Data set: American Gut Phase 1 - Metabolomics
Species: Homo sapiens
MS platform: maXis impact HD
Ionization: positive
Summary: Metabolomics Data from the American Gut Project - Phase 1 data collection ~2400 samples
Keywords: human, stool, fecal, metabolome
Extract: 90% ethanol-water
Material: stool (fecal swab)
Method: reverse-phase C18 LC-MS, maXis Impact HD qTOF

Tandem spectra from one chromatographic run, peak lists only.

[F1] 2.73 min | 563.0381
271.0292   5
293.0140   100
294.0144   13
295.0120   11

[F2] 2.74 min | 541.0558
156.0123   41
271.0308   100
272.0356   13
273.0292   8

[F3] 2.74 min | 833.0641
293.0130   100
294.0170   14
295.0100   11
311.0240   5
563.0380   18
564.0410   5

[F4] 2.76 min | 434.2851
89.0596   33
133.0857   40
177.1123   21
221.1379   7
415.2534   100
416.2573   27
417.2586   5
432.2805   30

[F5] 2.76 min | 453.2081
451.2148   96
453.2109   100

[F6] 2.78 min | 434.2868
89.0596   40
133.0857   39
177.1125   21
221.1382   7
371.2257   5
415.2538   100
416.2577   26
417.2571   5
432.2797   32

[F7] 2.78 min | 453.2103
393.2030   4
451.2149   82
453.2111   100

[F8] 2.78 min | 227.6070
89.0613   8
114.0404   4
126.0434   10
139.0514   12
140.0472   6
143.0018   6
145.0154   22
150.0365   6
161.0652   60
163.0275   11
163.0858   4
166.0565   7
181.0422   10
183.0764   73
183.2350   4
189.0430   37
190.0482   5
196.0890   6
205.0376   9
205.0629   6
205.0918   100
207.0563   26
216.8537   7
225.0650   10

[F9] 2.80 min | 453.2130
393.2086   10
451.2142   100
453.2156   8

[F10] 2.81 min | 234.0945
125.0690   7
142.9849   6
145.0144   16
155.9738   7
157.9601   8
160.0179   5
160.0443   9
178.9405   5
183.0785   31
188.9734   10
196.0833   9
205.0896   10
207.0543   12
211.9322   6
212.0809   8
212.9310   6
225.0897   6
229.9861   7
234.0939   100

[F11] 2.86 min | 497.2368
451.2229   3
495.2415   60
497.2357   100

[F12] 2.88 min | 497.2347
437.2401   8
495.2410   100
497.2377   87

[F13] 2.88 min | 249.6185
89.0600   19
89.1150   6
145.0163   13
161.0653   69
162.0416   14
163.0289   17
174.0719   18
181.0447   7
183.0481   7
183.0807   49
187.0958   12
189.0433   38
190.0457   14
191.0674   7
193.0605   7
196.0847   15
205.0905   55
206.0897   8
207.0265   6
207.0538   44
208.0541   6
216.0304   6
219.9749   7
227.0357   7
227.1039   100
230.8553   6
233.0695   74
237.0585   6

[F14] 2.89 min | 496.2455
437.2369   44
438.2369   9
496.2445   100

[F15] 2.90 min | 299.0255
92.0477   13
108.0434   13
115.9426   6
116.0238   11
120.0442   18
132.0793   8
133.0826   6
140.9965   8
144.0540   9
148.0200   10
148.0486   11
149.1338   7
151.0300   9
184.0035   27
186.0071   8
213.0766   6
219.9810   6
237.0819   7
239.2437   7
247.0480   9
249.0699   8
253.0387   7
283.1727   15
297.0476   5
297.1291   10
299.0238   100

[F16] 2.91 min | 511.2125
451.2147   18
452.2164   5
509.2203   100
511.2148   35

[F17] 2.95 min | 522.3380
89.0594   40
133.0858   43
177.1126   22
221.1383   7
265.1644   4
503.3060   100
504.3103   22
505.3123   6
520.3325   87
522.3390   5

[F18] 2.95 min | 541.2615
539.2676   75
541.2619   100

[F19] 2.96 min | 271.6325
78.9554   7
89.0599   6
108.0470   11
117.0375   11
130.0470   7
139.0488   7
145.0196   12
148.0557   8
157.0194   8
161.0667   32
163.0277   26
174.0722   20
181.0414   10
183.0778   13
189.0442   76
193.0503   7
196.0873   9
205.0635   8
205.0896   25
207.0556   34
208.0555   10
218.0981   35
227.1036   36
233.0687   66
240.1124   17
249.0367   7
249.1178   100
251.0758   29

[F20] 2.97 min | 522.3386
89.0596   27
133.0857   32
177.1123   19
221.1376   6
265.1629   4
503.3065   100
504.3108   24
505.3127   6
520.3332   89
522.3385   6

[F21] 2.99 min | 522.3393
89.0598   42
133.0856   40
177.1119   23
221.1391   9
265.1642   4
353.2182   4
503.3053   100
504.3094   21
505.3078   5
520.3326   75
522.3384   7

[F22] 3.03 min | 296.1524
84.9576   6
90.0616   11
158.8824   5
163.0660   5
164.0097   5
164.0481   14
177.0795   10
179.0941   7
182.0808   6
198.0826   8
207.0530   8
236.0858   10
237.1950   6
241.0835   5
251.1163   7
268.9504   6
271.1382   12
272.1339   16
274.1908   7
285.0384   9
288.9643   5
292.7898   5
294.1422   38
296.1515   100

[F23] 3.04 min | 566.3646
89.0595   20
133.0856   22
177.1115   11
221.1386   5
547.3323   64
548.3353   17
549.3380   4
564.3588   100
566.3641   6

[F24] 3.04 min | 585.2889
525.2850   3
583.2943   68
585.2878   100

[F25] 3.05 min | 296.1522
87.0455   7
89.0573   7
111.0425   6
120.0461   5
123.0794   6
125.0046   4
154.0909   5
158.1047   6
179.1116   5
184.0790   6
185.0306   3
193.0711   5
196.0836   5
224.0925   6
250.1318   7
255.0480   4
263.1252   4
272.1255   4
273.1043   6
277.1779   6
280.1148   5
288.8392   10
294.1482   23
296.1512   100

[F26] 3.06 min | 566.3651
89.0596   37
133.0855   38
177.1132   13
221.1357   5
265.1641   4
547.3334   66
548.3372   17
549.3383   6
564.3597   100
566.3647   6

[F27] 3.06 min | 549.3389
87.0453   5
89.0593   87
90.0619   6
131.0715   6
133.0858   100
134.0896   5
175.0963   10
177.1119   60
221.1397   18
265.1635   12
283.1760   4
309.1909   7
353.2184   10
415.2568   5
503.3078   7
547.3334   91
549.3357   8

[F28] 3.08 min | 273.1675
102.0678   10
111.0767   11
133.0905   8
134.0857   5
137.0984   10
176.9635   5
188.0824   7
194.0757   7
228.9553   9
231.0219   8
242.9592   7
255.1384   8
266.9109   5
273.1679   100

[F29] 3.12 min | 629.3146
569.3148   6
627.3220   90
629.3149   100

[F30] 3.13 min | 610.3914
89.0597   27
133.0857   27
177.1124   9
591.3587   50
592.3619   14
608.3853   100
610.3910   6

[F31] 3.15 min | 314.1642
91.0471   44
133.0868   98
151.0710   42
155.1000   60
161.0671   67
170.9921   36
177.1115   38
182.0849   40
183.0786   60
185.0555   60
187.0261   35
189.0461   85
191.0242   53
196.0858   51
213.0405   35
217.0924   55
221.1393   65
231.1238   51
239.1673   38
241.9770   47
249.0165   38
249.1213   100
255.1234   38
267.0552   36
277.0935   38
296.1823   45
312.0925   40
312.2239   53

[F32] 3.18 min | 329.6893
89.0598   100
133.0871   36
144.0771   43
153.0832   6
166.0920   24
177.1112   11
178.1137   5
187.1218   4
188.1010   22
210.1178   11
221.1342   13
232.1267   15
265.1758   4
267.1439   6
306.1472   6
307.1671   4

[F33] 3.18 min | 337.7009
89.0586   100
133.0858   33
144.0773   28
145.0207   19
161.0689   9
166.0907   56
177.0633   7
177.1119   18
188.1007   27
189.0460   15
207.0516   11
210.1223   15
218.0986   17
219.1313   9
221.1346   7
232.1298   7
233.0672   17
234.0788   12
240.1087   13
251.0803   22
262.1262   11
271.1328   14
277.0999   28
307.1715   10
315.1574   15
321.1244   14
329.1901   38
329.6886   18

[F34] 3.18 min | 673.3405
347.1554   3
557.1852   3
671.2861   4
671.3470   67
671.4396   4
673.3395   100

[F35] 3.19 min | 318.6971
80.0547   10
89.0596   100
102.0682   28
111.0721   7
124.0810   20
133.0857   56
134.0913   4
146.0926   21
155.0997   22
168.0978   5
177.1123   24
199.1252   7
221.1436   5
309.1934   5
317.1945   4

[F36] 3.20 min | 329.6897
80.0572   10
89.0592   100
107.0696   5
123.0423   15
133.0876   28
144.0775   50
146.8853   5
147.0548   9
149.1262   6
166.0738   12
166.0950   13
173.0436   5
173.0597   5
177.1128   13
183.0740   6
188.1021   7
189.0409   7
193.0623   5
210.1134   7
211.0506   7
221.1413   10
232.1283   6
265.1742   12
295.0971   7
295.1481   5
307.1800   8
311.1136   6
322.1212   5

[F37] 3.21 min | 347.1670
89.0622   6
90.0616   5
103.0400   9
123.0425   3
133.0838   6
147.0471   4
149.0622   6
165.0174   4
176.1175   4
204.0654   6
205.0712   7
210.1128   5
235.0690   4
236.9600   3
241.0528   6
246.9348   4
254.0888   3
281.0456   3
295.0947   6
300.8203   3
305.1249   4
330.9667   4
337.2016   3
342.4251   3
345.1598   3
347.1658   100

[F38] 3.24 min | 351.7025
87.0410   7
89.0596   100
133.0874   54
134.0899   6
144.0769   52
155.0962   4
166.0896   52
177.1128   19
188.1059   25
196.1462   5
209.8207   4
210.1151   6
217.0997   4
221.1353   4
232.1237   8
265.1623   4

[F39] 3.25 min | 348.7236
80.0529   16
89.0594   100
102.0676   15
133.0848   59
144.0777   14
155.0977   12
161.0595   5
166.0886   16
177.1124   46
178.1170   5
188.1012   13
199.1246   7
221.1409   7
232.1267   6
243.1507   5
305.7523   4
340.2097   9
347.1865   5

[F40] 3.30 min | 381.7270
89.0591   100
133.0853   77
134.0891   5
144.0771   58
166.0903   60
173.0802   5
177.1122   30
188.1040   60
189.0437   5
199.1254   5
205.0915   5
210.1161   42
221.1372   11
232.1277   28
233.0696   8
254.1407   12
265.1656   5
276.1588   6
359.1814   9
362.2196   12
362.7274   12
365.1481   5
371.2301   13
372.2365   5
373.2162   50
373.7152   32

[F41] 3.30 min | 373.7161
88.0481   6
89.0591   100
90.0642   18
131.0676   5
133.0856   64
134.0919   12
144.0768   62
146.0890   4
153.0176   4
166.0924   56
175.0926   8
177.1116   37
188.1038   39
210.1162   28
221.1444   13
232.1263   8
239.1532   5
254.1441   9
266.1705   4
329.1951   4
353.2213   5

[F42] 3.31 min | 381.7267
89.0601   100
90.0619   12
122.0651   7
133.0853   58
134.0909   11
144.0779   43
151.0665   7
155.1000   11
166.0904   70
175.0982   7
177.1107   28
188.1034   43
210.1155   43
221.1400   21
222.1429   6
232.1301   37
233.0759   8
254.1428   17
265.1616   11
276.1692   7
351.2030   11
352.1985   6
362.2354   9
362.7270   11
363.2347   6
373.2141   43
373.7177   32
374.7354   6

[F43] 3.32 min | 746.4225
83.0166   2
84.0891   2
89.0491   2
89.0597   2
90.0646   2
128.0669   3
133.0810   2
171.1214   3
173.0924   2
176.0911   3
193.1073   2
261.0163   2
330.0885   2
346.8945   2
358.1761   2
374.9968   2
393.0107   2
423.1646   3
463.1883   3
628.0554   3
671.0278   2
676.0804   2
704.2454   2
725.4504   2
742.4934   4
743.4686   5
744.8945   2
746.4244   100

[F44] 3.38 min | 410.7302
89.0605   100
102.0678   35
103.0380   44
133.0879   66
144.0749   63
151.0682   54
163.0991   60
177.1096   66
188.1075   52
189.0407   27
195.0928   46
210.1157   28
239.1003   26
240.1155   41
254.1400   86
261.1370   45
269.1985   26
276.1597   29
295.1247   29
366.6624   27
369.0611   45
370.9675   37
391.7310   54
393.2115   74
398.2477   29
399.0104   27
402.2204   60
402.7269   27

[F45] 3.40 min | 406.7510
80.0542   29
87.0451   15
89.0592   100
90.0638   7
102.0671   21
111.0779   4
124.0808   19
131.0693   12
133.0854   89
134.0952   6
146.0941   23
155.0988   61
175.0944   5
177.1128   50
199.1218   22
200.1325   9
221.1405   30
222.1521   6
327.2004   6
358.2309   5
406.7556   4

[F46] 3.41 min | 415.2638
80.0537   9
87.0445   4
89.0595   97
102.0677   11
124.0768   10
133.0857   100
134.0877   5
144.0773   13
146.0945   5
155.0984   24
166.0902   17
175.0990   5
177.1125   62
188.1033   23
199.1252   15
210.1179   10
221.1373   23
232.1297   8
243.1571   5
265.1687   7
287.1462   4
309.1987   6
321.1250   4
362.2146   5
392.7542   4
406.2502   12
413.2094   7
413.7057   8

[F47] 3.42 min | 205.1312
97.9940   6
143.9736   5
148.0889   6
149.0795   5
178.1245   24
196.1290   3
205.1290   100

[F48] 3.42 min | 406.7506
80.0547   15
81.0556   8
88.0491   10
89.0600   100
90.0635   7
102.0677   8
124.0807   26
131.0713   12
133.0843   94
134.0880   12
147.0799   5
155.0992   18
168.1076   20
177.1127   96
178.1177   8
179.1167   5
199.1024   7
199.1220   12
221.1360   6
226.1453   6
239.1443   5
243.1524   8
271.0601   5
341.0814   5
343.0972   5
373.0246   6
378.0863   5
378.2137   5

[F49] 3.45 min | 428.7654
80.0561   10
87.0424   6
89.0593   100
102.0672   25
111.0738   5
117.0904   5
124.0805   6
131.0696   7
133.0855   86
134.0906   5
135.1002   4
146.0948   20
155.0995   30
168.1066   12
177.1113   31
178.1175   6
199.1261   15
221.1380   20
239.1524   7
265.1705   6
309.1878   5

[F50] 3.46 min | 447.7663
89.0599   85
102.0684   13
124.0810   9
132.9934   7
133.0870   100
144.0784   39
166.0896   42
177.1134   24
178.1195   7
188.1024   31
199.1243   11
210.1184   38
217.1047   6
221.1392   40
232.1342   13
233.0682   7
243.1534   10
254.1407   31
274.1659   9
276.1551   20
377.0038   7
402.0746   7
422.3346   6
428.2635   24
436.7738   22
439.2538   75
439.7588   20
442.2651   5

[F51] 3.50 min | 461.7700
80.0547   6
87.0435   4
89.0594   100
90.0627   4
124.0814   6
133.0868   77
134.0895   4
144.0775   31
155.1002   21
166.0916   45
175.0949   8
177.1120   34
188.1048   22
199.1225   7
210.1194   11
221.1400   24
230.1461   5
232.1266   11
254.1463   5
265.1635   13
276.1581   7
283.1909   5
344.2244   5
427.1562   4
458.7876   4
